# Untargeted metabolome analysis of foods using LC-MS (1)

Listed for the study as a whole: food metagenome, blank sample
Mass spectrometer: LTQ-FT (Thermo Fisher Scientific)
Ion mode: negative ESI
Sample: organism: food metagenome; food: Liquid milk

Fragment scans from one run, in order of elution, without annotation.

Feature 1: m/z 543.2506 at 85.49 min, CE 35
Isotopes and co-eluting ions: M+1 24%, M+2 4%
peak_list <- data.frame(mz_array = c(525.3329, 363.3089, 241.0910, 381.2091, 423.3373, 496.8862, 499.3512, 508.3808, 505.0374, 315.0087, 507.5745, 355.0097, 447.1610, 459.2714),
  intensity_array = c(100, 58, 43, 27, 22, 8, 6, 4, 2, 2, 2, 1, 1, 1))

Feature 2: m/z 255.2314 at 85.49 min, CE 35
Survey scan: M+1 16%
peak_list <- data.frame(mz_array = c(237.2419, 211.2196, 183.1573, 227.1948, 218.9408, 97.0335, 193.2027, 197.1577, 240.0885, 217.8513, 212.9182, 168.9319, 216.9035, 192.1199, 212.0629, 170.0614, 156.1247, 238.0698),
  intensity_array = c(100, 71, 11, 7, 7, 3, 3, 3, 2, 2, 2, 2, 2, 2, 2, 1, 1, 1))

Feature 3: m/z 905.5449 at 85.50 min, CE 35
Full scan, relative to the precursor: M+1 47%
peak_list <- data.frame(mz_array = c(886.1510, 869.3566, 817.6105, 348.1743, 543.9812, 858.5729, 807.9289, 821.2394, 865.9077, 452.5546, 859.4224, 850.3851, 520.7277, 877.2563),
  intensity_array = c(100, 34, 25, 24, 23, 8, 8, 6, 6, 6, 6, 5, 4, 4))

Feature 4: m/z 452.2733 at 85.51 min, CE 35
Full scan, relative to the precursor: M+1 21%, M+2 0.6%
peak_list <- data.frame(mz_array = c(256.2596, 255.2605, 257.2542, 408.3831, 196.0781, 200.9110, 197.0367, 407.4099),
  intensity_array = c(100, 41, 10, 2, 2, 2, 1, 1))

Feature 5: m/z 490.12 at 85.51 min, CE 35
peak_list <- data.frame(mz_array = c(454.2002, 293.3000, 451.9900, 472.3219, 444.3446, 471.2192, 434.4133, 446.1551),
  intensity_array = c(100, 5, 4, 3, 2, 2, 2, 1))

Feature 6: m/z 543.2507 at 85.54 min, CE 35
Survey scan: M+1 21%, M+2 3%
peak_list <- data.frame(mz_array = c(525.3380, 241.1375, 363.3591, 227.1602, 381.4101, 423.4008, 512.6772, 496.8370, 505.2814, 499.3706, 422.7909, 286.1410, 415.5012, 483.3105, 286.9822, 153.0333, 475.2148, 500.3965),
  intensity_array = c(100, 33, 32, 24, 13, 10, 8, 7, 4, 4, 4, 4, 3, 3, 3, 3, 2, 2))

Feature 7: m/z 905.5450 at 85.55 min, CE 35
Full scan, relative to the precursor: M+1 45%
peak_list <- data.frame(mz_array = c(885.9834, 845.6249, 827.4411, 791.8557, 821.0101, 842.5082, 515.4838, 858.9979, 888.1415, 786.5361),
  intensity_array = c(100, 47, 26, 21, 21, 17, 10, 9, 8, 7))

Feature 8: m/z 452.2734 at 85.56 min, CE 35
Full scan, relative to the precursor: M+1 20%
peak_list <- data.frame(mz_array = c(256.2614, 255.2656, 408.3211, 195.9913, 200.9791, 196.9846, 407.3999),
  intensity_array = c(100, 41, 3, 2, 2, 1, 1))

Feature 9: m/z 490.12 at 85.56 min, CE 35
peak_list <- data.frame(mz_array = c(454.3053, 471.7874, 444.1309, 452.1369, 347.2587, 472.8191, 415.2428, 418.3243, 397.2265, 324.2823),
  intensity_array = c(100, 4, 3, 3, 2, 2, 2, 1, 1, 1))

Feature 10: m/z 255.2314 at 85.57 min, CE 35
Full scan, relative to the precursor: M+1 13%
peak_list <- data.frame(mz_array = c(237.2225, 211.1633, 239.1423, 171.0462, 227.2620, 218.9004, 213.1983, 195.2276, 182.8777, 96.9695, 181.2329, 155.1898, 124.9793),
  intensity_array = c(100, 62, 4, 4, 2, 2, 2, 2, 2, 2, 2, 1, 1))

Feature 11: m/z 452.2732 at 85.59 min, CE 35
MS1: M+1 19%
peak_list <- data.frame(mz_array = c(255.2522, 196.0683, 214.0979),
  intensity_array = c(100, 3, 1))

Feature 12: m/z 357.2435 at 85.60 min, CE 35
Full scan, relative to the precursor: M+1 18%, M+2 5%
peak_list <- data.frame(mz_array = c(339.2738, 341.2815, 323.3543, 299.2762, 215.0928, 315.1289, 243.2487, 271.0897, 285.1525, 321.2662, 229.2004, 199.1597, 297.3392, 201.1439, 171.0522, 173.0196, 227.1025, 273.2566),
  intensity_array = c(100, 14, 11, 5, 3, 3, 3, 3, 3, 2, 2, 2, 2, 2, 2, 1, 1, 1))

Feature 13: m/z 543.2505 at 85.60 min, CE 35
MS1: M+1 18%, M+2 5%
peak_list <- data.frame(mz_array = c(525.4346, 363.2739, 241.0655, 423.2697, 227.1493, 381.3429, 153.0137, 524.7010, 315.2407, 507.3022, 485.7933, 497.3844, 489.5115, 471.2434, 285.9688, 498.0198, 367.1506, 483.1713),
  intensity_array = c(100, 55, 44, 32, 28, 27, 8, 7, 6, 5, 4, 4, 4, 3, 3, 3, 3, 3))

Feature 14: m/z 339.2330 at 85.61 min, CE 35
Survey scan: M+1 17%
peak_list <- data.frame(mz_array = c(321.2560, 323.3580, 183.0826, 295.1148, 197.0374, 301.9626, 184.0410, 285.1287, 265.2749, 311.2408, 119.0132, 129.1308, 271.2419, 319.3104, 324.1998),
  intensity_array = c(100, 18, 16, 3, 3, 2, 2, 1, 1, 1, 1, 1, 1, 1, 1))

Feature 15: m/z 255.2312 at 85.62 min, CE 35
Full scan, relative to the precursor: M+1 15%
peak_list <- data.frame(mz_array = c(237.1755, 211.2178, 171.1089, 228.1207, 157.1585, 219.1172, 212.1169, 216.9426, 82.9426, 154.9466, 227.1558, 209.0190, 238.1054, 213.0139, 201.2518, 99.0864, 194.8580, 221.1614),
  intensity_array = c(100, 67, 8, 4, 4, 3, 3, 3, 3, 3, 2, 2, 2, 2, 2, 2, 1, 1))

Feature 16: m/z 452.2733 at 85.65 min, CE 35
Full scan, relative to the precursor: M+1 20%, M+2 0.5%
peak_list <- data.frame(mz_array = c(255.2349, 196.0259, 214.0606),
  intensity_array = c(100, 3, 1))

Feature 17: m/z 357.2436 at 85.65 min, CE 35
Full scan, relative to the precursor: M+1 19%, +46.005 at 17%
peak_list <- data.frame(mz_array = c(339.2860, 341.3871, 323.2914, 299.2564, 285.3310, 215.1512, 313.2863, 243.0472, 301.1544, 199.1337, 340.7531, 229.2189, 297.2148, 172.9719, 311.0553, 187.2170, 263.1536, 273.0951),
  intensity_array = c(100, 16, 7, 5, 5, 4, 3, 3, 3, 2, 2, 2, 2, 2, 2, 2, 1, 1))

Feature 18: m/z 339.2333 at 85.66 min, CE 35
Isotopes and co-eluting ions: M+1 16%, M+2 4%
peak_list <- data.frame(mz_array = c(321.2444, 182.9121, 323.2989, 295.2433, 271.3407, 183.9670, 196.9666, 322.0773, 239.0768, 297.0245, 293.1140, 305.2692, 275.1692, 225.1466, 283.3157, 229.0916, 170.1049, 169.1865),
  intensity_array = c(100, 22, 18, 5, 4, 3, 3, 3, 3, 2, 2, 2, 2, 1, 1, 1, 1, 1))

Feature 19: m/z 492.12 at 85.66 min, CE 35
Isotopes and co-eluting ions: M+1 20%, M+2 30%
peak_list <- data.frame(mz_array = c(456.2124, 454.2246, 455.2477, 474.2735, 475.3065, 347.4258, 456.8889, 473.3602, 445.3500, 342.0479, 434.4353, 448.3712),
  intensity_array = c(100, 52, 21, 12, 5, 4, 3, 2, 2, 1, 1, 1))

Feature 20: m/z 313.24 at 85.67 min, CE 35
peak_list <- data.frame(mz_array = c(295.0920, 251.1805, 269.2699, 197.1840, 253.1945, 199.0852, 184.9218, 297.0312, 272.1681, 267.2724, 157.0460, 296.1967, 285.9549, 292.9756, 142.8212, 228.9530, 163.1475, 169.1555),
  intensity_array = c(100, 40, 35, 24, 15, 11, 10, 8, 8, 7, 5, 3, 3, 3, 2, 2, 2, 2))

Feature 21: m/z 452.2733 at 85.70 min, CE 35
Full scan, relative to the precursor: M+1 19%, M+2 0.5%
peak_list <- data.frame(mz_array = c(255.2376, 196.1123, 214.0682),
  intensity_array = c(100, 2, 1))

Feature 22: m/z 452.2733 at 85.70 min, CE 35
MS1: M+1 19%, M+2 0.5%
peak_list <- data.frame(mz_array = c(255.2877, 256.2764, 195.9670, 214.1099, 407.3613),
  intensity_array = c(100, 16, 3, 1, 1))

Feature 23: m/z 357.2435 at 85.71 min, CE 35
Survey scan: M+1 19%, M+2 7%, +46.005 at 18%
peak_list <- data.frame(mz_array = c(339.2824, 323.3212, 341.1935, 285.2813, 315.1408, 299.3028, 215.2236, 243.2763, 313.1651, 185.1982, 271.1989, 200.9880, 322.0947, 311.2011, 257.1855, 171.1642, 321.2012, 263.3203),
  intensity_array = c(100, 14, 13, 8, 5, 5, 5, 3, 2, 2, 2, 2, 2, 2, 2, 2, 2, 1))

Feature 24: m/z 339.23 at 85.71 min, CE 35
peak_list <- data.frame(mz_array = c(321.2701, 323.3572, 182.9236, 183.9254, 295.1396, 170.0891, 322.0972, 240.2395, 239.1209, 198.1412, 253.0234, 283.1971),
  intensity_array = c(100, 25, 21, 4, 2, 2, 2, 2, 2, 2, 1, 1))

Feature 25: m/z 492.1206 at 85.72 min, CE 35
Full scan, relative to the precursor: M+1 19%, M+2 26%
peak_list <- data.frame(mz_array = c(456.1894, 454.3112, 455.2189, 473.2604, 474.1136, 457.3025, 447.5478, 445.0979, 416.4922, 419.5024, 200.9684, 446.2409, 475.3090),
  intensity_array = c(100, 40, 26, 5, 2, 2, 2, 2, 1, 1, 1, 1, 1))

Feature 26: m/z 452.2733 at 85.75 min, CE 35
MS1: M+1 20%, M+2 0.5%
peak_list <- data.frame(mz_array = c(255.2532, 196.1134, 214.1018, 407.3796),
  intensity_array = c(100, 3, 2, 1))

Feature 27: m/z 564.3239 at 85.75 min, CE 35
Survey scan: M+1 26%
peak_list <- data.frame(mz_array = c(504.4335, 528.2634, 518.6086, 219.7541, 468.1184, 533.5608, 517.8169, 393.9336, 547.6765, 559.2606, 202.8691, 519.8416, 424.1075),
  intensity_array = c(100, 6, 3, 2, 2, 2, 2, 2, 1, 1, 1, 1, 1))

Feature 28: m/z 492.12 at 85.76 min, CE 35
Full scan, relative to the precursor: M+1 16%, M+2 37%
peak_list <- data.frame(mz_array = c(456.3339, 454.2127, 455.3953, 473.3403, 475.2650, 447.3749, 483.6755, 474.3205, 284.8398, 457.6535, 407.8114, 257.9223, 280.1533, 177.1253, 164.9775, 445.0705),
  intensity_array = c(100, 45, 22, 8, 3, 2, 2, 2, 2, 2, 1, 1, 1, 1, 1, 1))

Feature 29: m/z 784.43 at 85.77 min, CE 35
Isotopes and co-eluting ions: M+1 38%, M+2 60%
peak_list <- data.frame(mz_array = c(454.2932, 748.4948, 766.3671, 764.3350, 497.2321, 716.1865, 746.2756, 327.1280, 459.4139, 749.0983, 720.0443, 725.9755, 453.0422, 714.4211),
  intensity_array = c(100, 29, 11, 5, 4, 3, 3, 2, 2, 2, 2, 2, 1, 1))

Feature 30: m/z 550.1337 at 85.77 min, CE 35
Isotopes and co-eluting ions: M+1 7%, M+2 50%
peak_list <- data.frame(mz_array = c(454.1822, 219.7840, 514.2997, 532.3654, 512.2518, 201.7708, 504.2896, 286.7916, 451.9359, 257.2014, 487.5882, 516.1850, 490.4033, 406.0058, 462.1481, 451.2801, 473.8549, 236.0063),
  intensity_array = c(100, 67, 38, 15, 10, 9, 7, 7, 6, 6, 5, 4, 4, 3, 3, 3, 3, 3))

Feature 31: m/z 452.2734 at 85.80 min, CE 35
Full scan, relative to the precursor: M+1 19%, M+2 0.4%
peak_list <- data.frame(mz_array = c(255.2562, 407.4236, 196.1102, 214.0712),
  intensity_array = c(100, 3, 2, 1))

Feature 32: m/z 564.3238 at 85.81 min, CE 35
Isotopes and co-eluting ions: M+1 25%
peak_list <- data.frame(mz_array = c(504.4271, 546.2512, 528.0403, 468.2237, 279.2659, 339.0496, 219.8927, 201.8036, 501.2592, 289.1417, 496.0392),
  intensity_array = c(100, 9, 6, 6, 4, 3, 2, 2, 1, 1, 1))

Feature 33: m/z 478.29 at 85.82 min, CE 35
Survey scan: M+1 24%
peak_list <- data.frame(mz_array = c(281.3061, 253.2125, 214.1133, 405.7283, 442.2687, 461.1927),
  intensity_array = c(100, 4, 2, 1, 1, 1))

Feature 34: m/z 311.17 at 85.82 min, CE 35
peak_list <- data.frame(mz_array = c(182.9924, 293.1677, 249.2510, 267.2396, 184.0351, 247.2338, 198.0039, 197.1637, 243.1905, 239.1398, 170.1900, 253.0985, 293.8818, 227.1664, 171.0746, 128.9559, 141.1789, 275.0071),
  intensity_array = c(100, 59, 42, 18, 17, 12, 8, 8, 7, 6, 5, 4, 4, 3, 3, 3, 3, 3))

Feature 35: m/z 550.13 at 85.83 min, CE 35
peak_list <- data.frame(mz_array = c(454.2571, 219.8803, 514.1849, 201.9021, 264.1734, 532.3854, 241.0222, 511.1104, 505.5378, 460.4482, 414.3080, 294.2000, 166.8385, 478.5064, 512.6967, 491.5789, 440.1675, 406.0035),
  intensity_array = c(100, 68, 57, 26, 8, 8, 6, 6, 6, 6, 5, 4, 4, 4, 4, 4, 4, 3))

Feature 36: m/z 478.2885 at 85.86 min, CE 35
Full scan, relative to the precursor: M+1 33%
peak_list <- data.frame(mz_array = c(281.2806, 253.3159),
  intensity_array = c(100, 3))

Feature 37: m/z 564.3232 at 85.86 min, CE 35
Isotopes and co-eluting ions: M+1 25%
peak_list <- data.frame(mz_array = c(504.3367, 528.0419, 474.1853, 546.4891, 385.3928, 526.3858, 456.1359, 221.8523, 468.2839, 496.1668, 518.0159, 219.8295, 505.0411, 279.2900, 425.1627, 489.6566, 218.0126),
  intensity_array = c(100, 9, 3, 3, 3, 2, 2, 2, 2, 2, 1, 1, 1, 1, 1, 1, 1))

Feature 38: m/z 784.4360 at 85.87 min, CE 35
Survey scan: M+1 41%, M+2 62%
peak_list <- data.frame(mz_array = c(456.1937, 454.1835, 455.3179, 750.6882, 409.2736, 748.5187, 399.6636, 550.5047, 740.2896, 491.2908, 708.0717, 688.0688),
  intensity_array = c(100, 29, 29, 16, 4, 3, 3, 3, 2, 2, 2, 1))

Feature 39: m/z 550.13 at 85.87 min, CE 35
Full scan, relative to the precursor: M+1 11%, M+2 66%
peak_list <- data.frame(mz_array = c(454.3184, 219.8194, 514.3553, 400.1384, 531.7564, 536.3923, 407.7258, 504.0855, 376.0774, 460.2339, 476.1613, 453.0760, 505.9830, 512.3961, 530.9899, 257.9195, 522.9460, 402.9277),
  intensity_array = c(100, 51, 35, 10, 7, 5, 5, 5, 4, 4, 4, 4, 3, 3, 3, 3, 3, 2))

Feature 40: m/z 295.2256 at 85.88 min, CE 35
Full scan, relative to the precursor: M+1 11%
peak_list <- data.frame(mz_array = c(277.2745, 185.1436, 171.1559, 251.2895, 183.0762, 237.2928, 253.2675, 279.1184, 260.0693, 211.0895, 223.1645, 233.2822, 235.1718, 155.0525, 224.1729, 224.9789, 265.2114, 161.0449),
  intensity_array = c(100, 55, 28, 17, 12, 12, 9, 7, 6, 4, 4, 3, 2, 2, 2, 2, 2, 1))

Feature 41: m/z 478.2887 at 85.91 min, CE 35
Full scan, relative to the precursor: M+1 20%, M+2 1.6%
peak_list <- data.frame(mz_array = c(281.3520),
  intensity_array = c(100))

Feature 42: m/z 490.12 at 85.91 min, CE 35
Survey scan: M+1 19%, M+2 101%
peak_list <- data.frame(mz_array = c(454.2168, 452.2675, 472.1873, 455.2182, 444.4219, 446.0791, 443.3370),
  intensity_array = c(100, 3, 3, 2, 2, 2, 1))

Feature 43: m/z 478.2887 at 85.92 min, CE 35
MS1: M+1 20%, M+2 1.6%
peak_list <- data.frame(mz_array = c(281.3114, 282.3421, 461.2810, 253.1362, 214.0920, 462.1417),
  intensity_array = c(100, 54, 5, 3, 2, 2))

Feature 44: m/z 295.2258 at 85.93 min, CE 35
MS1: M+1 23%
peak_list <- data.frame(mz_array = c(277.2278, 185.1562, 171.0495, 183.0912, 251.1732, 259.9560, 237.1378, 279.2274, 197.0222, 267.0436, 199.1929, 225.2075, 238.0830, 223.1915, 257.8835, 233.1192, 108.9445, 275.3240),
  intensity_array = c(100, 70, 25, 23, 21, 19, 12, 7, 5, 5, 5, 4, 4, 3, 3, 3, 2, 2))

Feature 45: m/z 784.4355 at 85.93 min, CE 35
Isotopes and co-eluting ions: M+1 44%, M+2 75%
peak_list <- data.frame(mz_array = c(456.2637, 455.2916, 750.2029, 748.6586, 454.2213, 441.3670, 767.9539, 741.9905, 453.2279, 496.4092, 634.2536, 717.9304, 736.1347, 739.9791, 458.9688, 729.1633, 597.5281, 420.9479),
  intensity_array = c(100, 34, 16, 12, 10, 10, 8, 5, 3, 3, 2, 2, 2, 2, 2, 1, 1, 1))

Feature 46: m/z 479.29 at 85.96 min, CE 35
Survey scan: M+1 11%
peak_list <- data.frame(mz_array = c(282.3440, 281.3120, 214.1684, 461.4651, 416.1675),
  intensity_array = c(100, 86, 2, 2, 1))

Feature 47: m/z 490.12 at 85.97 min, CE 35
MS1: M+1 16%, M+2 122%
peak_list <- data.frame(mz_array = c(454.1976, 452.2690, 471.1254, 382.3849, 472.2708, 444.2236),
  intensity_array = c(100, 2, 2, 1, 1, 1))

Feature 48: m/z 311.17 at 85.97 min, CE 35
peak_list <- data.frame(mz_array = c(183.0369, 293.1750, 249.2489, 184.0173, 267.1451, 197.0653, 169.8966, 239.2468, 198.0174, 240.0667, 294.0237, 126.8612, 212.0705, 247.0973, 237.2274, 269.1154, 225.0199, 275.2407),
  intensity_array = c(100, 54, 19, 17, 13, 11, 6, 5, 4, 3, 3, 3, 3, 2, 2, 2, 2, 2))

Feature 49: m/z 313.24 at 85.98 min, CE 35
peak_list <- data.frame(mz_array = c(295.2163, 197.1969, 251.2820, 183.1355, 253.2698, 185.0998, 297.3354, 267.2463, 285.0584, 293.1672, 171.8875, 256.8120, 218.9084, 186.0516, 207.1703, 277.2154, 270.0558, 291.2917),
  intensity_array = c(100, 45, 38, 21, 15, 13, 9, 8, 5, 5, 5, 5, 4, 3, 2, 2, 2, 2))

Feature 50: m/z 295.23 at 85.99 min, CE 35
peak_list <- data.frame(mz_array = c(277.2956, 185.1884, 183.1137, 171.0282, 279.2767, 267.2127, 260.0487, 225.1534, 237.2450, 239.1923, 197.1132, 223.2841, 259.2619, 206.9283, 98.8563, 164.9791, 209.9662, 109.1098),
  intensity_array = c(100, 40, 13, 12, 11, 8, 7, 6, 6, 3, 3, 3, 2, 2, 2, 1, 1, 1))

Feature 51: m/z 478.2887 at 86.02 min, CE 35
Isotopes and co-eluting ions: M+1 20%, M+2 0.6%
peak_list <- data.frame(mz_array = c(281.2919, 282.3773, 214.0196, 461.3643),
  intensity_array = c(100, 45, 2, 1))

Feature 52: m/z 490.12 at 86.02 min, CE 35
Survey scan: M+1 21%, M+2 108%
peak_list <- data.frame(mz_array = c(454.2857, 446.0324, 443.8927, 455.2851, 471.5165, 452.3455, 472.2590),
  intensity_array = c(100, 3, 2, 2, 2, 1, 1))

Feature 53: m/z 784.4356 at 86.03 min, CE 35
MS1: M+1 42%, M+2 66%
peak_list <- data.frame(mz_array = c(456.3319, 455.3353, 454.3051, 750.5330, 759.4122, 713.9006, 549.1376, 672.5469, 768.1753, 701.9007, 472.1467, 403.3478, 740.2629, 706.1497, 481.3039),
  intensity_array = c(100, 22, 16, 14, 7, 5, 2, 2, 2, 2, 1, 1, 1, 1, 1))

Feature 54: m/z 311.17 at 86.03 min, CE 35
peak_list <- data.frame(mz_array = c(183.0135, 293.1640, 249.2089, 184.0369, 267.2804, 247.2314, 197.0433, 224.9234, 212.0617, 198.2002, 283.3160, 226.0684, 210.9280, 253.2908, 251.2211, 185.0386, 281.1519, 265.1706),
  intensity_array = c(100, 62, 30, 17, 17, 11, 10, 7, 6, 5, 5, 5, 4, 4, 3, 3, 3, 3))

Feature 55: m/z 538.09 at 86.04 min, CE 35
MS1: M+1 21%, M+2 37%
peak_list <- data.frame(mz_array = c(478.3318, 501.9521, 494.2545, 479.3925, 519.6671, 500.3378, 481.9635, 492.1992, 351.2271, 180.0457, 520.3510, 396.4320, 336.8796, 379.0605, 342.3257, 422.0698, 480.6856, 442.0528),
  intensity_array = c(100, 44, 12, 10, 9, 8, 7, 7, 7, 6, 6, 6, 6, 5, 5, 4, 4, 4))

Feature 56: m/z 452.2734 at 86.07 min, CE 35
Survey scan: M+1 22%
peak_list <- data.frame(mz_array = c(196.1170, 214.1206, 422.3020, 364.7530, 434.3146, 390.2503, 361.0377, 356.2175, 416.6963, 435.3066, 301.2518, 391.4011, 195.0923, 407.7538, 339.3929, 349.0908, 198.9577, 298.1200),
  intensity_array = c(100, 99, 61, 38, 36, 33, 30, 27, 25, 25, 25, 24, 22, 22, 19, 18, 18, 18))

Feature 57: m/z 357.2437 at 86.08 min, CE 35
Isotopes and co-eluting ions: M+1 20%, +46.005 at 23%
peak_list <- data.frame(mz_array = c(339.2294, 341.2788, 323.3561, 201.1373, 257.2979, 229.1884, 215.1323, 271.2735, 299.1731, 199.0432, 321.2102, 285.1002, 313.2665, 287.2493, 319.0254, 217.2262, 185.0947, 173.0359),
  intensity_array = c(100, 14, 9, 4, 3, 3, 3, 3, 2, 2, 2, 2, 2, 2, 2, 2, 2, 2))

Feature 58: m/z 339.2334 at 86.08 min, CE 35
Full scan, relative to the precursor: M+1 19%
peak_list <- data.frame(mz_array = c(321.2923, 182.9919, 323.3160, 295.2367, 184.0177, 238.8648, 271.0635, 322.1710, 169.9683, 171.0355, 267.8125, 155.0217, 196.9906, 241.1228, 294.0181),
  intensity_array = c(100, 26, 20, 5, 3, 3, 2, 2, 2, 1, 1, 1, 1, 1, 1))

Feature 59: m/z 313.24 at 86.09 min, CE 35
peak_list <- data.frame(mz_array = c(295.2272, 269.2215, 251.3022, 199.1808, 267.2484, 197.1476, 184.9563, 183.1759, 297.3135, 275.1480, 295.9155, 255.0523, 293.3639, 265.1600, 213.0709, 272.0225, 241.0733, 277.1383),
  intensity_array = c(100, 58, 41, 27, 26, 26, 22, 16, 13, 10, 10, 9, 8, 7, 7, 7, 5, 5))

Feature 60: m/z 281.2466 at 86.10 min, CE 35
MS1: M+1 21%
peak_list <- data.frame(mz_array = c(263.0561, 237.1519, 265.1192, 239.2129, 243.7939, 245.9929, 245.1639, 266.0957, 225.1321, 209.1435, 221.2407, 235.1264, 263.8830, 266.8510, 180.8465, 195.9381, 178.9900, 82.8973),
  intensity_array = c(100, 57, 44, 40, 30, 27, 24, 15, 6, 5, 5, 5, 4, 4, 3, 3, 3, 3))
